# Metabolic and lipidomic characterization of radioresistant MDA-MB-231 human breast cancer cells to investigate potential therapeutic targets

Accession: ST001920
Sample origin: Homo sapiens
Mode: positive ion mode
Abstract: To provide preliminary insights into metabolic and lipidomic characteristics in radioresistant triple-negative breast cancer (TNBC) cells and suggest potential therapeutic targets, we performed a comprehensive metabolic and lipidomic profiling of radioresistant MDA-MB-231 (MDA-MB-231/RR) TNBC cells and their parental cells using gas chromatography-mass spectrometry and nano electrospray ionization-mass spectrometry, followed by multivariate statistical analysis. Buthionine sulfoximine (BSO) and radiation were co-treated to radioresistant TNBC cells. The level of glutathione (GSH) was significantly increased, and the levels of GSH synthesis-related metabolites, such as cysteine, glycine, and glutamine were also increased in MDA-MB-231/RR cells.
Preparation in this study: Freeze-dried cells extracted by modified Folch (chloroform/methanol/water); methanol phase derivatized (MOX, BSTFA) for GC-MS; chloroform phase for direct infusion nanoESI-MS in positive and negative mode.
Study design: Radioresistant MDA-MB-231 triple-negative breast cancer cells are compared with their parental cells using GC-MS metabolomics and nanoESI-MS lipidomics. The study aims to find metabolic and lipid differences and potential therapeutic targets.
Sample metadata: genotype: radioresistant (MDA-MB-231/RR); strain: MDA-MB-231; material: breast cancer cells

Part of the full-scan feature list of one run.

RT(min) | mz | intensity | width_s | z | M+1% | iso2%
0.49 | 786.4 | 8.4e4 | 7 | - | - | -
0.49 | 1011.7 | 1.0e5 | 6 | - | - | -
0.49 | 803.3 | 8.0e4 | 8 | - | - | -
0.49 | 801.0 | 6.0e4 | 4 | - | - | -
0.49 | 819.4 | 3.6e4 | 2 | - | - | -
0.50 | 804.1 | 5.0e4 | 7 | - | - | -
0.50 | 1012.4 | 7.9e4 | 5 | - | - | -
0.50 | 760.0 | 5.0e4 | 2 | - | - | -
0.50 | 803.6 | 5.7e4 | 3 | - | - | -
0.50 | 761.5 | 5.7e4 | 4 | - | - | -
0.51 | 788.7 | 4.7e4 | 10 | - | - | -
0.51 | 1012.0 | 8.1e4 | 5 | - | - | -
0.51 | 786.1 | 4.3e4 | 1 | - | - | -
0.51 | 1009.4 | 3.7e4 | 15 | - | - | -
0.53 | 787.8 | 7.5e4 | 12 | - | - | -
0.53 | 803.9 | 5.3e4 | 10 | - | - | -
0.53 | 819.1 | 4.6e4 | 10 | - | - | -
0.53 | 761.2 | 4.3e4 | 3 | - | - | -
0.53 | 1011.3 | 1.1e5 | 9 | - | - | -
0.54 | 1012.6 | 6.0e4 | 3 | - | - | -
0.54 | 732.7 | 3.8e4 | 2 | 1 | 54 | -
0.54 | 802.2 | 6.3e4 | 8 | - | - | -
0.54 | 800.7 | 6.3e4 | 6 | - | - | -
0.54 | 802.1 | 5.4e4 | 13 | - | - | -
0.55 | 761.5 | 5.4e4 | 7 | - | - | -
0.55 | 1012.2 | 8.1e4 | 1 | - | - | -
0.55 | 720.4 | 3.7e4 | 9 | 1 | 59 | -
0.55 | 1010.6 | 4.6e4 | 1 | - | - | -
0.56 | 802.8 | 8.4e4 | 6 | - | - | -
0.56 | 760.5 | 9.0e4 | 2 | - | - | -
0.56 | 732.6 | 5.4e4 | 6 | 1 | 54 | -
0.56 | 818.9 | 4.0e4 | 1 | - | - | -
0.56 | 800.3 | 4.1e4 | 4 | - | - | -
0.57 | 786.7 | 1.0e5 | 6 | - | - | -
0.57 | 800.7 | 6.4e4 | 15 | - | - | -
0.58 | 1011.3 | 1.0e5 | 7 | - | - | -
0.58 | 761.1 | 4.0e4 | 1 | - | - | -
0.58 | 785.9 | 4.0e4 | 5 | - | - | -
0.58 | 788.8 | 4.6e4 | 7 | 1 | 53 | -
0.58 | 720.4 | 3.9e4 | 9 | 1 | 59 | 28
0.58 | 506.7 | 1.1e5 | 1 | - | - | -
0.58 | 802.5 | 5.9e4 | 3 | - | - | -
0.59 | 1012.0 | 6.7e4 | 3 | - | - | -
0.59 | 1011.8 | 7.9e4 | 2 | - | - | -
0.60 | 788.3 | 5.8e4 | 14 | - | - | -
0.60 | 819.0 | 4.7e4 | 8 | - | - | -
0.60 | 1010.5 | 4.7e4 | 7 | - | - | -
0.60 | 734.6 | 3.7e4 | 4 | - | - | -
0.60 | 802.5 | 6.6e4 | 4 | - | - | -
0.61 | 787.0 | 9.9e4 | 16 | - | - | -
0.62 | 761.5 | 5.4e4 | 7 | - | - | -
0.62 | 758.6 | 3.9e4 | 10 | - | - | -
0.62 | 819.1 | 5.0e4 | 8 | - | - | -
0.62 | 786.6 | 9.6e4 | 2 | - | - | -
0.63 | 800.2 | 3.8e4 | 2 | - | - | -
0.63 | 819.2 | 3.7e4 | 2 | - | - | -
0.63 | 758.7 | 4.0e4 | 10 | - | - | -
0.64 | 1011.6 | 8.3e4 | 1 | - | - | -
0.64 | 1009.4 | 4.3e4 | 4 | - | - | -
0.64 | 802.6 | 8.3e4 | 5 | - | - | -
0.64 | 786.1 | 4.5e4 | 1 | - | - | -
0.65 | 803.3 | 7.3e4 | 5 | - | - | -
0.65 | 761.1 | 4.0e4 | 1 | - | - | -
0.65 | 720.4 | 4.2e4 | 3 | - | - | -
0.66 | 819.2 | 4.7e4 | 6 | - | - | -
0.66 | 1013.3 | 4.5e4 | 9 | - | - | -
0.66 | 507.6 | 4.9e4 | 3 | - | - | -
0.66 | 732.5 | 5.0e4 | 5 | - | - | -
0.66 | 761.5 | 5.2e4 | 5 | 1 | 56 | -
0.67 | 758.7 | 3.7e4 | 3 | - | - | -
0.67 | 788.3 | 5.6e4 | 4 | - | - | -
0.67 | 1012.7 | 6.6e4 | 2 | - | - | -
0.68 | 762.0 | 3.6e4 | 2 | 1 | 35 | -
0.68 | 1010.3 | 3.7e4 | 7 | - | - | -
0.68 | 802.9 | 9.3e4 | 20 | - | - | -
0.68 | 1010.9 | 7.7e4 | 5 | - | - | -
0.68 | 720.3 | 4.5e4 | 6 | - | - | -
0.68 | 761.1 | 3.6e4 | 1 | - | - | -
0.69 | 760.6 | 1.0e5 | 3 | 1 | 48 | 27
0.69 | 788.1 | 6.1e4 | 7 | - | - | -
0.70 | 1011.3 | 1.2e5 | 9 | - | - | -
0.70 | 804.3 | 5.1e4 | 4 | - | - | -
0.70 | 1013.4 | 4.6e4 | 9 | - | - | -
0.70 | 758.5 | 3.5e4 | 3 | - | - | -
0.71 | 785.8 | 3.9e4 | 5 | - | - | -
0.72 | 732.5 | 4.9e4 | 5 | - | - | -
0.72 | 787.9 | 6.4e4 | 2 | - | - | -
0.72 | 761.2 | 3.6e4 | 1 | - | - | -
0.72 | 720.6 | 3.6e4 | 4 | - | - | -
0.72 | 785.9 | 4.6e4 | 5 | - | - | -
0.72 | 800.2 | 3.7e4 | 3 | - | - | -
0.73 | 507.6 | 5.8e4 | 5 | 1 | 47 | -
0.73 | 578.6 | 3.6e4 | 2 | - | - | -
0.73 | 787.5 | 9.7e4 | 6 | - | - | -
0.73 | 818.8 | 4.0e4 | 5 | - | - | -
0.73 | 802.7 | 9.8e4 | 15 | - | - | -
0.73 | 786.7 | 9.7e4 | 3 | - | - | -
0.76 | 786.5 | 1.1e5 | 6 | 1 | 68 | -
0.76 | 611.0 | 3.6e4 | 6 | - | - | -
0.76 | 507.6 | 6.1e4 | 5 | 1 | 36 | -
0.76 | 761.4 | 6.0e4 | 14 | 1 | 68 | -
0.77 | 1011.3 | 1.3e5 | 8 | - | - | -
0.77 | 804.0 | 6.0e4 | 6 | - | - | -
0.77 | 804.5 | 4.1e4 | 1 | - | - | -
0.77 | 1013.2 | 6.3e4 | 11 | - | - | -
0.77 | 818.6 | 4.7e4 | 8 | - | - | -
0.77 | 758.5 | 3.7e4 | 6 | - | - | -
0.77 | 820.1 | 3.5e4 | 3 | 1 | 69 | -
0.77 | 1011.0 | 1.2e5 | 3 | - | - | -
0.77 | 506.6 | 1.6e5 | 18 | - | - | -
0.77 | 787.0 | 1.1e5 | 17 | - | - | -
0.77 | 801.5 | 6.0e4 | 5 | - | - | -
0.77 | 720.4 | 5.2e4 | 4 | 1 | 48 | -
0.77 | 563.1 | 4.2e4 | 4 | 1 | 49 | -
0.77 | 1010.2 | 4.0e4 | 3 | - | - | -
0.77 | 782.6 | 3.8e4 | 2 | - | - | -
0.77 | 595.0 | 3.6e4 | 1 | - | - | -
0.78 | 532.2 | 3.8e4 | 6 | 1 | 46 | -
0.78 | 746.5 | 3.5e4 | 6 | - | - | -
0.78 | 803.3 | 8.7e4 | 8 | - | - | -
0.78 | 789.0 | 4.8e4 | 9 | - | - | -
0.78 | 761.1 | 4.0e4 | 0 | - | - | -
0.78 | 800.6 | 6.8e4 | 7 | - | - | -
0.78 | 819.0 | 4.7e4 | 10 | - | - | -
0.78 | 818.3 | 4.3e4 | 3 | - | - | -
0.78 | 720.1 | 3.6e4 | 2 | - | - | -
0.78 | 734.5 | 3.6e4 | 10 | 1 | 73 | -
0.79 | 1012.3 | 9.4e4 | 4 | 1 | 55 | -
0.79 | 1012.7 | 7.0e4 | 2 | - | - | -
0.79 | 818.3 | 4.5e4 | 3 | - | - | -
0.79 | 785.7 | 3.6e4 | 6 | - | - | -
0.79 | 1009.4 | 5.2e4 | 3 | - | - | -
0.79 | 610.9 | 3.5e4 | 3 | - | - | -
0.80 | 800.3 | 4.9e4 | 4 | - | - | -
0.80 | 803.1 | 1.0e5 | 5 | - | - | -
0.80 | 819.5 | 4.2e4 | 4 | - | - | -
0.80 | 762.4 | 4.3e4 | 5 | - | - | -
0.80 | 760.6 | 1.1e5 | 5 | 1 | 43 | -
0.80 | 801.0 | 8.4e4 | 15 | 1 | 61 | -
0.80 | 804.6 | 3.9e4 | 3 | - | - | -
0.80 | 784.9 | 3.5e4 | 16 | - | - | -
0.81 | 786.9 | 1.3e5 | 5 | - | - | -
0.81 | 804.0 | 6.1e4 | 12 | - | - | -
0.81 | 1010.5 | 4.9e4 | 8 | - | - | -
0.81 | 784.7 | 4.3e4 | 8 | - | - | -
0.82 | 801.6 | 4.9e4 | 2 | - | - | -
0.82 | 816.8 | 3.8e4 | 4 | - | - | -
0.82 | 1013.3 | 6.2e4 | 11 | - | - | -
0.82 | 1011.9 | 8.4e4 | 6 | - | - | -
0.82 | 761.8 | 5.0e4 | 2 | - | - | -
0.82 | 814.8 | 3.5e4 | 1 | - | - | -
0.82 | 594.8 | 3.5e4 | 15 | - | - | -
0.83 | 804.7 | 3.6e4 | 2 | - | - | -
0.83 | 785.9 | 4.3e4 | 3 | - | - | -
0.83 | 507.6 | 7.8e4 | 5 | 1 | 35 | -
0.83 | 761.5 | 6.5e4 | 15 | - | - | -
0.83 | 1011.3 | 1.3e5 | 12 | - | - | -
0.84 | 758.5 | 4.5e4 | 9 | - | - | -
0.84 | 610.9 | 3.8e4 | 5 | - | - | -
0.84 | 746.5 | 3.5e4 | 8 | - | - | -
0.84 | 760.5 | 1.2e5 | 3 | - | - | -
0.84 | 734.5 | 4.0e4 | 3 | - | - | -
0.84 | 1013.9 | 3.7e4 | 1 | - | - | -
0.84 | 789.1 | 4.9e4 | 3 | - | - | -
0.85 | 1012.1 | 8.4e4 | 4 | - | - | -
0.85 | 801.0 | 7.6e4 | 24 | - | - | -
0.85 | 1010.3 | 4.9e4 | 4 | - | - | -
0.85 | 819.8 | 4.0e4 | 5 | - | - | -
0.85 | 1009.4 | 4.5e4 | 2 | - | - | -
0.85 | 578.7 | 4.2e4 | 15 | 1 | 43 | -
0.85 | 759.9 | 5.4e4 | 1 | - | - | -
0.86 | 786.5 | 1.1e5 | 4 | - | - | -
0.86 | 733.5 | 3.7e4 | 9 | - | - | -
0.86 | 608.8 | 3.9e4 | 8 | - | - | -
0.87 | 787.5 | 1.1e5 | 9 | - | - | -
0.87 | 1012.4 | 9.1e4 | 8 | - | - | -
0.87 | 609.3 | 3.7e4 | 6 | - | - | -
0.87 | 802.8 | 8.9e4 | 2 | - | - | -
0.87 | 532.1 | 3.5e4 | 5 | - | - | -
0.87 | 788.0 | 8.0e4 | 14 | - | - | -
0.88 | 758.6 | 4.4e4 | 5 | - | - | -
0.88 | 610.9 | 3.7e4 | 8 | - | - | -
0.88 | 803.2 | 8.9e4 | 4 | - | - | -
0.88 | 800.8 | 8.2e4 | 5 | - | - | -
0.88 | 594.7 | 4.0e4 | 14 | - | - | -
0.88 | 592.7 | 3.7e4 | 9 | - | - | -
0.88 | 563.1 | 3.9e4 | 10 | - | - | -
0.89 | 802.3 | 6.6e4 | 2 | - | - | -
0.89 | 803.9 | 6.6e4 | 10 | - | - | -
0.89 | 784.8 | 3.6e4 | 13 | - | - | -
0.89 | 786.0 | 5.4e4 | 1 | - | - | -
0.89 | 759.0 | 4.0e4 | 3 | - | - | -
0.89 | 800.1 | 4.0e4 | 4 | - | - | -
0.89 | 785.0 | 3.8e4 | 8 | - | - | -
0.89 | 1014.0 | 3.8e4 | 3 | - | - | -
0.89 | 774.6 | 3.6e4 | 5 | - | - | -
0.90 | 788.1 | 8.0e4 | 13 | - | - | -
0.90 | 820.0 | 3.6e4 | 10 | - | - | -
0.90 | 802.0 | 5.9e4 | 1 | - | - | -
0.90 | 720.4 | 5.0e4 | 6 | 1 | 66 | -
